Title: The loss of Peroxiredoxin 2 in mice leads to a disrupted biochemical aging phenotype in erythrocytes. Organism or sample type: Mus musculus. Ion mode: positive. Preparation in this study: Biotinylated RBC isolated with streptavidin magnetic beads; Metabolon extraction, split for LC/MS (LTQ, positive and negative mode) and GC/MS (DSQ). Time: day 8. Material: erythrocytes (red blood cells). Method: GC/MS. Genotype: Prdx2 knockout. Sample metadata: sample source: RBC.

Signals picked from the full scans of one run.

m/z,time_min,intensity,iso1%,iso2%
57.1,9.73,8.1e5,-,-
61.1,9.73,5.8e5,8,8
71.2,9.73,5.7e5,-,-
227.2,9.73,5.3e5,22,19
201.2,9.73,5.2e5,20,10
95.1,9.73,4.7e5,-,-
56.1,9.73,4.6e5,-,-
67.1,9.73,4.5e5,-,-
143.0,9.73,4.3e5,-,-
59.1,9.73,4.3e5,-,-
243.2,9.73,4.3e5,14,3
115.2,9.73,4.2e5,-,-
83.1,9.73,3.8e5,-,-
54.2,9.73,3.3e5,-,-
187.2,9.73,3.1e5,22,15
116.2,9.73,1.8e6,-,-
299.1,9.75,8.8e5,25,14
357.2,9.75,6.0e5,25,16
253.1,9.84,1.1e6,22,6
331.1,9.84,3.3e5,31,23
73.1,9.85,1.3e6,12,24
156.1,9.85,9.3e5,18,15
147.1,9.85,5.0e5,19,29
155.2,9.85,4.8e5,-,-
315.3,10.03,3.1e5,24,-
299.1,10.03,1.2e6,-,-
357.1,10.03,7.9e5,-,-
387.2,10.03,3.8e5,26,-
358.2,10.03,3.2e5,28,6
215.9,10.03,2.9e5,-,-
73.0,10.04,2.0e7,9,8
218.1,10.04,1.8e7,21,8
226.1,10.04,7.8e6,23,-
147.1,10.04,4.0e6,14,10
228.1,10.04,2.5e6,17,5
100.1,10.04,1.9e6,-,-
300.1,10.04,1.0e6,-,-
225.1,10.04,8.8e5,-,-
216.3,10.04,8.1e5,-,-
125.0,10.04,7.5e5,18,-
211.1,10.04,6.4e5,21,25
131.1,10.04,5.4e5,-,-
301.2,10.04,5.1e5,-,-
132.1,10.04,5.1e5,-,-
130.1,10.04,4.8e5,-,-
101.1,10.04,4.8e5,-,-
59.1,10.04,4.8e5,-,-
133.1,10.04,4.8e5,-,-
146.1,10.04,4.4e5,-,-
302.2,10.04,3.9e5,27,17
103.0,10.04,3.5e5,13,13
127.0,10.04,3.2e5,-,-
117.1,10.04,3.1e5,16,21
224.1,10.04,3.0e5,-,-
217.0,10.04,1.1e6,-,-
73.0,10.12,8.7e5,-,-
142.1,10.13,5.3e5,18,7
73.1,10.33,4.5e5,-,-
73.1,10.52,9.9e5,9,-
246.3,10.61,5.5e5,20,-
92.1,10.61,3.4e6,11,1
91.1,10.61,2.5e6,-,-
57.2,10.61,3.7e5,10,-
147.1,10.74,5.5e5,-,-
73.0,10.74,2.6e6,-,-
174.1,10.74,2.0e6,17,6
317.3,10.74,1.1e6,33,18
156.1,10.74,6.4e5,15,11
128.2,10.74,5.5e5,14,27
74.1,10.74,3.5e5,-,-
230.2,10.74,3.4e5,20,21
73.1,10.79,3.7e5,-,-
206.8,11.24,3.4e5,-,-
313.3,11.36,1.1e6,27,-
116.2,11.36,2.9e5,-,-
73.1,11.36,1.9e6,-,-
117.0,11.36,1.2e6,12,3
75.0,11.36,1.0e6,9,11
129.1,11.36,6.5e5,16,-
132.1,11.36,5.0e5,-,-
145.2,11.36,4.2e5,-,-
74.1,11.36,4.0e5,-,-
55.1,11.36,3.7e5,-,-
72.4,11.36,3.2e5,-,-
305.2,11.54,4.1e5,30,-
73.1,11.55,7.0e5,-,-
217.2,11.55,4.8e5,14,-
147.1,11.55,4.5e5,-,-
191.2,11.55,3.3e5,18,-
274.4,11.62,6.3e5,31,-
90.3,11.62,4.0e5,-,-
57.1,11.62,4.0e5,11,-
92.1,11.63,4.5e6,10,1
91.1,11.63,3.6e6,-,-
105.1,11.63,3.6e5,-,-
133.1,11.63,3.6e5,-,-
55.1,11.63,3.3e5,-,-
206.8,11.84,3.3e5,-,-
297.2,11.93,5.9e5,-,-
299.1,11.93,1.7e6,30,6
73.0,11.93,1.4e6,13,17
211.1,11.93,7.1e5,19,11
387.2,11.93,3.7e5,-,-
296.6,11.93,3.7e5,-,-
315.2,11.93,3.5e5,21,-
298.2,11.93,3.3e5,-,-
73.1,12.02,7.9e5,-,-
147.2,12.02,5.1e5,-,-
75.1,12.06,4.1e5,-,-
117.1,12.06,3.0e5,-,-
129.1,12.06,2.9e5,12,-
73.2,12.11,2.9e5,-,-
73.1,12.16,1.4e6,-,-
341.4,12.16,8.4e5,25,8
129.1,12.16,4.8e5,17,-
132.1,12.16,4.6e5,-,-
117.0,12.16,1.2e6,14,6
75.0,12.16,8.8e5,8,12
144.8,12.16,3.4e5,-,-
55.1,12.16,3.2e5,-,-
72.8,12.22,2.9e5,-,-
92.1,12.41,4.1e6,10,2
91.1,12.41,2.6e6,-,-
302.3,12.41,6.9e5,24,-
57.1,12.41,4.7e5,6,16
55.1,12.42,3.5e5,-,-
75.0,12.60,3.9e5,-,-
206.7,12.81,3.4e5,-,-
92.1,13.07,4.3e6,12,3
91.1,13.07,2.6e6,-,-
330.4,13.07,5.6e5,27,-
133.1,13.07,4.4e5,-,-
105.1,13.07,3.1e5,-,-
57.1,13.07,4.8e5,7,-
55.1,13.07,2.9e5,-,-
149.1,13.11,2.9e5,14,-
206.8,13.12,3.0e5,-,-
73.1,13.37,9.4e5,-,-
73.1,13.48,4.7e5,-,-
203.2,13.62,3.3e5,-,-
281.1,14.05,4.4e5,-,-
281.1,14.17,3.8e5,-,-
206.3,14.47,3.3e5,-,-
206.4,14.57,2.9e5,-,-
192.2,14.71,3.0e5,-,-
333.4,14.71,2.4e6,26,-
374.4,14.71,2.4e6,29,-
359.4,14.71,1.7e6,29,6
373.4,14.71,1.5e6,-,-
151.2,14.71,1.2e6,-,-
261.3,14.71,1.1e6,23,11
125.2,14.71,1.1e6,-,-
165.2,14.71,1.0e6,-,-
219.2,14.71,1.0e6,-,-
332.5,14.71,9.1e5,-,-
124.2,14.71,8.3e5,-,-
150.2,14.71,8.0e5,-,-
113.1,14.71,7.5e5,-,-
260.3,14.71,7.2e5,-,-
72.1,14.71,6.8e5,-,-
164.2,14.71,6.7e5,-,-
358.4,14.71,6.1e5,-,-
166.2,14.71,6.0e5,-,-
153.1,14.71,6.0e5,-,-
221.2,14.71,5.6e5,-,-
99.1,14.71,5.5e5,-,-
139.2,14.71,5.4e5,-,-
218.3,14.71,5.2e5,-,-
152.2,14.71,4.7e5,-,-
464.5,14.71,4.4e5,27,-
98.1,14.71,4.2e5,-,-
449.5,14.71,3.6e5,48,12
343.1,14.71,3.0e5,31,-
138.2,14.71,2.9e5,-,-
76.0,14.72,1.1e6,-,-
136.2,14.72,5.9e5,-,-
179.2,14.72,5.7e5,-,-
126.2,14.72,5.6e5,-,-
112.2,14.72,5.5e5,-,-
167.2,14.72,4.4e5,-,-
153.2,14.72,4.3e5,-,-
220.3,14.72,4.2e5,-,-
204.3,14.72,3.8e5,-,-
190.2,14.72,3.4e5,-,-
301.1,14.72,3.0e5,-,-
193.2,14.72,8.5e5,-,-
177.2,14.72,7.9e5,-,-
110.1,14.72,7.4e5,-,-
202.3,14.72,3.8e5,-,-
325.4,14.72,3.2e5,-,-
192.4,14.72,3.1e5,-,-
84.2,14.72,2.9e5,-,-
129.1,14.73,1.9e7,17,23
73.0,14.73,1.2e7,-,-
329.4,14.73,1.1e7,27,5
75.0,14.73,7.3e6,-,-
368.4,14.73,6.9e6,27,4
119.1,14.73,6.0e6,-,-
95.1,14.73,5.8e6,14,26
121.1,14.73,5.2e6,-,-
